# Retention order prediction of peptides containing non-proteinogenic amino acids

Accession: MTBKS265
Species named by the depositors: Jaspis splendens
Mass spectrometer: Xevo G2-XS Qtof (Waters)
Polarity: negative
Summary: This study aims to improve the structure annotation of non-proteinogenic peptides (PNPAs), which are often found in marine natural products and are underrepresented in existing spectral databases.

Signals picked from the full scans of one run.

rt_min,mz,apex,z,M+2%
9.32,1000.513,4.5e2,-,-
9.32,1945.063,2.2e2,-,-
9.32,958.020,5.8e2,2,-
9.32,947.528,4.2e2,-,-
9.32,1910.024,3.6e2,-,-
9.32,979.530,3.5e2,1,-
9.32,970.028,4.8e2,-,-
9.32,956.571,2.6e2,-,-
9.32,948.008,2.6e2,-,-
9.32,1015.557,2.3e2,-,-
9.33,988.027,4.5e2,-,-
9.33,1939.999,2.9e2,-,-
9.33,993.036,3.5e2,-,-
9.33,1884.066,5.4e2,1,-
9.33,1947.046,3.6e2,-,-
9.33,1916.023,3.4e2,-,-
9.33,1000.990,2.6e2,-,-
9.33,1943.073,2.4e2,-,-
9.33,973.053,5.6e2,-,-
9.33,956.548,4.3e2,-,-
9.33,1916.053,3.9e2,-,-
9.33,971.514,4.3e2,2,-
9.33,948.031,4.2e2,-,-
9.33,978.532,4.0e2,-,-
9.33,987.073,3.3e2,-,-
9.33,1941.043,2.9e2,-,-
9.33,895.993,2.8e2,-,-
9.33,987.496,2.1e2,-,-
9.34,100.929,4.0e2,-,-
9.34,957.015,3.2e2,2,-
9.34,1918.032,3.0e2,-,-
9.34,1931.025,4.7e2,-,-
9.34,956.530,4.5e2,2,-
9.34,1959.093,2.5e2,1,-
9.34,1015.583,2.1e2,-,-
9.34,973.527,4.0e2,-,-
9.34,325.186,2.5e2,-,-
9.34,2000.988,2.3e2,-,-
9.34,1974.074,2.2e2,-,-
9.34,1999.955,5.2e2,-,-
9.34,979.020,3.9e2,-,-
9.34,895.511,3.7e2,-,-
9.34,988.540,3.2e2,-,-
9.34,311.182,3.0e2,-,-
9.34,1939.021,2.5e2,-,-
9.34,979.059,2.2e2,-,-
9.34,946.517,4.2e2,2,-
9.34,957.998,3.8e2,-,-
9.34,1917.069,3.6e2,-,-
9.34,1255.598,3.0e2,-,-
9.34,971.023,2.6e2,-,-
9.35,942.526,5.4e2,-,-
9.35,2001.041,4.3e2,-,-
9.35,971.053,3.3e2,-,-
9.35,954.542,2.9e2,-,-
9.35,993.539,2.3e2,-,-
9.35,987.504,3.0e2,2,-
9.35,989.048,2.8e2,-,-
9.35,956.008,5.7e2,-,-
9.35,965.003,4.6e2,2,-
9.35,972.513,4.2e2,-,-
9.35,992.560,3.6e2,-,-
9.35,1001.011,3.1e2,2,-
9.35,117.926,2.6e2,-,-
9.35,956.038,2.3e2,-,-
9.35,1916.078,2.3e2,-,-
9.37,1931.018,2.2e2,1,-
9.37,1880.037,4.9e2,-,-
9.37,894.991,4.1e2,2,-
9.37,1999.064,2.6e2,-,-
9.38,973.010,3.6e2,-,-
9.38,988.038,2.2e2,-,-
9.38,955.035,3.8e2,-,-
9.38,1371.531,3.9e2,-,-
9.38,965.027,5.4e2,1,-
9.38,1930.111,3.0e2,-,-
9.38,1372.564,2.4e2,-,-
9.38,979.531,2.4e2,-,-
9.39,941.563,3.3e2,2,-
9.39,1998.023,3.1e2,1,-
9.39,947.042,2.6e2,-,-
9.39,969.535,2.6e2,2,-
9.39,1371.554,5.0e2,-,-
9.39,1929.077,3.8e2,-,-
9.39,941.517,5.8e2,-,-
9.39,993.033,2.2e2,-,-
9.39,973.041,4.6e2,-,-
9.39,986.522,3.9e2,2,-
9.39,1256.636,3.8e2,-,-
9.39,979.035,2.2e2,1,-
9.40,988.028,3.8e2,-,-
9.40,986.552,3.4e2,-,-
9.40,100.937,4.4e2,-,-
9.40,965.043,4.3e2,-,-
9.40,311.174,4.3e2,-,-
9.40,972.526,3.6e2,-,-
9.40,1926.094,4.9e2,-,-
9.40,966.017,3.4e2,-,-
9.40,1372.547,3.6e2,-,-
9.40,998.512,3.3e2,-,-
9.40,339.206,3.2e2,-,-
9.41,1927.034,4.4e2,-,-
9.41,956.026,3.5e2,2,-
9.41,1928.110,5.4e2,-,-
9.41,965.029,4.7e2,-,-
9.41,895.500,3.2e2,-,-
9.41,987.031,3.0e2,-,-
9.41,941.010,2.6e2,-,-
9.41,311.162,2.5e2,-,-
9.41,216.850,3.2e2,-,-
9.41,117.926,3.5e2,-,-
9.42,1256.663,2.8e2,-,-
9.42,895.007,2.6e2,-,-
9.42,979.518,2.4e2,-,-
9.42,941.029,4.0e2,-,-
9.42,987.521,2.9e2,-,-
9.42,1256.620,5.1e2,-,-
9.42,974.019,2.6e2,-,-
9.42,972.520,4.7e2,1,-
9.42,998.497,3.5e2,-,-
9.42,964.551,3.4e2,-,-
9.42,972.039,2.8e2,2,-
9.43,971.519,3.1e2,-,-
9.43,985.517,3.0e2,-,-
9.43,988.526,2.3e2,-,-
9.43,339.200,4.1e2,-,-
9.43,963.564,3.3e2,-,-
9.43,985.548,2.4e2,-,-
9.43,963.062,2.9e2,-,-
9.44,986.537,4.0e2,-,-
9.44,942.018,3.2e2,2,-
9.44,965.532,3.1e2,-,-
9.44,973.026,2.7e2,2,-
9.44,243.203,2.6e2,-,-
9.44,988.022,2.6e2,-,-
9.44,1267.629,2.4e2,-,-
9.44,965.014,4.2e2,-,-
9.44,1927.075,3.3e2,-,-
9.44,1399.592,2.5e2,-,-
9.44,1256.692,2.4e2,-,-
9.45,895.494,2.5e2,-,-
9.45,987.536,2.2e2,-,-
9.45,965.031,4.4e2,-,-
9.45,1401.556,4.3e2,-,-
9.45,940.505,2.6e2,-,-
9.45,971.529,3.1e2,1,-
9.45,985.531,2.7e2,-,-
9.45,979.523,2.3e2,-,-
9.45,973.013,2.2e2,-,-
9.45,117.931,3.6e2,-,-
9.45,940.543,5.3e2,-,-
9.45,311.171,4.9e2,1,-
9.45,216.855,2.2e2,-,-
9.46,339.203,3.1e2,-,-
9.46,939.551,3.0e2,-,-
9.46,1269.596,2.5e2,-,-
9.46,200.861,2.4e2,-,-
9.46,1927.040,3.6e2,1,-
9.47,964.528,3.4e2,-,-
9.47,940.528,3.8e2,-,-
9.47,1267.613,3.8e2,-,-
9.47,311.168,3.6e2,-,-
9.47,325.191,2.2e2,-,-
9.47,963.539,4.2e2,2,-
9.47,1374.579,3.6e2,-,-
9.47,965.529,3.4e2,1,-
9.47,1930.055,2.3e2,-,-
9.47,942.053,2.2e2,-,-
9.48,1401.543,5.7e2,-,-
9.48,1267.642,2.9e2,-,-
9.48,1401.574,4.3e2,-,-
9.48,100.937,3.9e2,-,-
9.48,1928.073,2.6e2,-,-
9.48,1373.529,4.3e2,-,-
9.49,1403.541,2.8e2,-,-
9.49,973.026,2.5e2,-,-
9.49,1270.648,2.3e2,-,-
9.49,1268.574,3.2e2,-,-
9.49,963.021,2.3e2,-,-
9.49,339.194,2.3e2,-,-
9.49,216.856,2.3e2,-,-
9.49,1403.578,2.6e2,1,-
9.49,311.162,4.3e2,-,-
9.49,941.534,2.3e2,-,-
9.50,986.048,2.2e2,-,-
9.50,1401.565,4.4e2,-,-
9.50,1926.069,2.5e2,-,-
9.50,325.184,2.5e2,-,-
9.50,963.044,4.1e2,-,-
9.50,200.853,2.3e2,-,-
9.50,1399.591,3.8e2,-,-
9.51,1927.067,2.4e2,-,-
9.51,964.522,3.2e2,-,-
9.51,972.522,2.5e2,-,-
9.51,962.520,2.6e2,-,-
9.51,339.203,2.2e2,-,-
9.51,1269.594,5.2e2,-,-
9.51,1402.583,4.0e2,-,-
9.51,1403.514,3.6e2,-,-
9.52,1257.610,5.5e2,-,-
9.52,1400.591,3.8e2,-,-
9.52,311.170,3.9e2,-,-
9.52,1270.598,3.5e2,-,-
9.52,1403.576,3.0e2,-,-
9.53,1401.583,4.5e2,-,-
9.53,100.937,4.3e2,-,-
9.54,1270.653,2.3e2,-,-
9.54,1271.615,2.2e2,-,-
9.54,940.530,3.2e2,-,-
9.55,1257.668,5.9e2,-,-
9.55,1316.628,3.2e2,1,-
9.55,325.184,3.9e2,-,-
9.55,964.034,2.5e2,-,-
9.55,1225.627,2.6e2,-,-
9.55,940.046,2.6e2,-,-
9.55,1441.560,2.5e2,1,-
9.55,311.166,3.7e2,-,-
9.55,1404.570,2.9e2,-,-
9.55,1403.540,5.0e2,1,57
9.55,1290.605,2.2e2,-,-
9.55,963.024,2.5e2,-,-
9.56,1268.562,2.5e2,-,-
9.56,1267.657,2.2e2,-,-
9.56,100.937,3.6e2,-,-
9.56,963.526,2.7e2,1,-
9.56,1270.621,4.3e2,1,-
9.56,1258.623,3.2e2,-,-
9.56,200.861,3.5e2,-,-
9.57,1271.611,2.9e2,-,-
9.57,1226.619,2.7e2,-,-
9.57,311.165,4.2e2,-,-
9.57,325.190,2.2e2,-,-
9.58,1289.600,2.7e2,-,-
9.58,116.934,4.6e2,-,-
9.58,1269.583,4.6e2,-,-
9.59,1402.555,5.2e2,-,-
9.59,1269.649,4.1e2,1,53
9.59,1257.669,4.5e2,-,-
9.59,1289.592,2.4e2,-,-
9.60,1269.627,5.2e2,-,-
9.60,1374.527,3.0e2,-,-
9.60,1268.582,5.2e2,-,-
9.60,200.858,3.0e2,-,-
9.60,811.481,2.2e2,-,-
9.61,1270.604,3.5e2,-,-
9.61,311.174,3.0e2,-,-
9.61,1255.754,2.9e2,-,-
9.61,216.849,2.6e2,-,-
9.61,1267.633,4.4e2,-,-
9.61,311.163,3.7e2,-,-
9.61,1402.600,3.3e2,-,-
9.62,1403.534,3.8e2,-,-
9.62,200.856,3.4e2,-,-
9.62,1258.641,2.2e2,-,-
9.62,200.864,3.6e2,-,-
9.62,1316.642,2.7e2,-,-
9.62,1225.665,2.3e2,-,-
9.62,1399.575,5.3e2,-,-
9.63,811.485,3.1e2,1,-
9.63,973.020,2.2e2,-,-
9.63,1269.632,3.5e2,1,-
9.63,1267.645,2.2e2,-,-
9.64,1401.609,2.2e2,-,-
9.64,1400.584,5.0e2,-,-
9.64,100.929,2.2e2,-,-
9.64,311.157,2.4e2,-,-
9.66,1374.546,4.6e2,-,-
9.66,200.857,3.1e2,-,-
9.66,1399.587,4.3e2,-,-
9.66,1402.556,5.0e2,-,-
9.66,1269.612,5.7e2,-,-
9.66,100.934,5.2e2,-,-
9.66,1369.574,2.2e2,-,-
9.66,325.187,2.2e2,-,-
9.67,117.929,2.5e2,-,-
9.67,1269.658,2.6e2,-,-
9.67,1256.680,5.3e2,1,-
9.67,1400.547,5.8e2,-,-
9.67,339.204,3.9e2,-,-
9.67,1374.586,3.1e2,-,-
9.68,1267.582,3.7e2,-,-
9.68,1267.658,3.4e2,1,-
9.68,1403.529,2.8e2,-,-
9.68,311.161,5.5e2,-,-
9.68,1402.581,3.4e2,-,-
9.68,1399.541,5.8e2,-,-
9.68,1399.583,2.7e2,-,-
9.68,1289.615,2.6e2,1,-
9.68,1268.578,2.4e2,-,-
9.69,216.853,2.3e2,-,-
9.70,1257.634,4.6e2,-,-
9.70,1269.626,4.0e2,-,-
9.70,200.858,3.7e2,-,-
9.70,325.184,2.4e2,-,-
9.70,1374.601,3.1e2,-,-
9.71,1269.606,2.6e2,-,-
9.71,117.925,2.5e2,-,-
9.71,1256.599,5.1e2,-,-
9.71,1402.545,2.6e2,-,-
9.71,811.484,2.4e2,-,-
9.71,216.855,3.1e2,-,-
9.72,100.939,3.1e2,-,-
9.72,117.927,2.8e2,-,-
9.72,1269.626,5.3e2,1,-
9.72,339.197,5.2e2,-,-
9.72,1373.571,4.9e2,1,-
9.72,117.930,2.8e2,-,-
9.73,956.034,2.4e2,-,-
9.73,116.940,2.2e2,-,-
9.74,216.851,2.8e2,-,-
9.74,1372.518,2.9e2,-,-
9.74,1371.613,2.6e2,-,-
9.74,325.183,2.5e2,-,-
9.74,339.200,4.7e2,1,-
9.75,1373.546,2.4e2,1,-
9.75,339.210,4.3e2,-,-
9.75,811.491,2.4e2,-,-
9.75,117.932,3.4e2,-,-
9.75,100.928,2.3e2,-,-
9.76,1371.585,2.6e2,-,-
9.76,1371.543,5.1e2,-,-
9.76,1372.581,4.0e2,-,-
9.77,1268.615,4.0e2,-,-
9.77,1371.560,3.6e2,-,-
9.77,1268.598,3.0e2,-,-
9.78,1267.685,3.3e2,-,-
9.78,339.188,2.8e2,-,-
9.78,325.188,2.2e2,-,-
9.79,1269.654,5.6e2,-,-
9.79,1279.851,3.1e2,-,-
9.79,200.855,2.4e2,-,-
9.79,1371.535,2.2e2,-,-
9.79,144.927,2.3e2,-,-
9.80,1385.586,2.9e2,-,-
9.81,115.924,2.2e2,-,-
9.82,1268.683,2.6e2,-,-
9.82,1385.546,2.4e2,-,-
9.82,115.919,2.2e2,-,-
9.82,311.165,5.9e2,-,-
9.83,1278.839,2.5e2,-,-
9.84,117.928,3.3e2,-,-
9.84,325.188,3.2e2,-,-
9.84,216.858,3.6e2,-,-
9.85,1269.612,3.0e2,-,-
9.85,216.852,2.7e2,-,-
9.85,1254.658,3.2e2,-,-
9.85,200.863,2.2e2,-,-
9.86,115.920,2.2e2,-,-
9.86,1269.637,3.6e2,1,-
9.86,1371.561,2.3e2,-,-
9.86,117.925,2.9e2,-,-
9.86,99.927,2.6e2,-,-
9.86,325.177,3.3e2,-,-
9.87,1267.672,3.8e2,-,-
9.89,117.933,2.3e2,-,-
9.91,1232.823,2.9e2,1,-
9.91,325.174,2.2e2,-,-
9.91,99.926,2.1e2,-,-
9.92,200.858,3.4e2,-,-
9.92,1232.843,2.4e2,-,-
9.92,1268.671,2.2e2,-,-
9.92,1278.854,2.1e2,1,-
9.92,115.921,2.2e2,-,-
9.93,1268.624,2.3e2,-,-
9.93,339.211,4.4e2,-,-
9.93,325.186,3.1e2,-,-
9.94,312.175,2.2e2,-,-
9.94,311.163,5.1e2,-,-
9.95,1268.646,2.9e2,-,-
9.95,325.189,2.6e2,-,-
9.95,471.351,2.6e2,-,-
9.95,1253.606,3.2e2,-,-
9.95,99.926,2.5e2,-,-
9.96,1254.614,3.2e2,-,-
9.96,216.853,2.5e2,-,-
9.96,339.211,3.7e2,-,-
9.96,100.938,4.8e2,-,-
9.97,101.931,2.2e2,-,-
9.97,1253.642,3.8e2,-,-
9.97,325.183,2.8e2,-,-
9.97,1233.834,2.5e2,-,-
9.97,312.176,2.4e2,-,-
9.98,1254.631,2.3e2,-,-
9.99,200.858,2.8e2,-,-
9.99,117.925,2.3e2,-,-
10.00,1253.612,3.3e2,-,-
10.00,1253.655,3.1e2,-,-
10.00,1278.845,2.3e2,-,-
10.00,340.197,2.3e2,-,-
10.00,115.923,2.2e2,-,-
10.01,311.181,3.4e2,-,-
10.01,115.919,2.4e2,-,-
10.01,1232.845,2.4e2,-,-
10.02,200.862,2.4e2,-,-
10.03,200.857,2.6e2,-,-
10.03,216.860,2.4e2,-,-
10.03,216.852,3.5e2,-,-
10.03,117.929,3.4e2,-,-
10.03,1253.629,2.7e2,-,-
10.05,311.169,4.5e2,-,-
